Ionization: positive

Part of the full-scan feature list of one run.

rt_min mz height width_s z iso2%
15.47 684.609 9.5e1 5 - -
15.47 408.364 7.5e1 4 - -
15.47 597.609 7.3e1 5 - -
15.47 457.360 6.6e1 6 - -
15.47 472.491 6.6e1 10 - -
15.47 677.668 6.6e1 5 - -
15.47 458.469 5.1e1 3 - -
15.47 697.640 4.3e1 5 - -
15.48 271.280 1.2e2 6 - -
15.48 613.539 1.1e2 22 - -
15.48 651.650 7.5e1 14 - -
15.48 834.569 5.8e1 4 - -
15.48 353.294 5.1e1 4 - -
15.48 457.457 5.1e1 9 - -
15.48 657.610 4.5e1 5 - -
15.48 716.693 4.5e1 4 - -
15.48 406.341 3.9e1 3 - -
15.48 612.555 1.3e2 4 - -
15.48 498.401 1.3e2 21 - -
15.48 609.602 1.1e2 4 - -
15.48 515.425 9.3e1 7 - -
15.48 637.639 9.2e1 6 - -
15.48 461.384 9.0e1 6 - -
15.48 485.390 8.7e1 4 - -
15.48 527.435 7.6e1 6 - -
15.48 363.283 6.6e1 12 - -
15.48 712.646 6.6e1 6 - -
15.48 570.596 6.5e1 7 - -
15.49 605.576 1.3e2 21 - -
15.49 656.598 1.2e2 6 - -
15.49 459.356 8.5e1 8 - -
15.49 663.652 7.6e1 13 - -
15.49 397.349 6.8e1 9 - -
15.49 611.636 6.1e1 4 - -
15.49 395.349 4.9e1 6 - -
15.49 779.508 4.3e1 6 - -
15.49 156.998 3.9e1 5 - -
15.50 497.486 1.9e2 67 - -
15.50 542.455 1.7e2 7 - -
15.50 698.631 8.2e1 3 - -
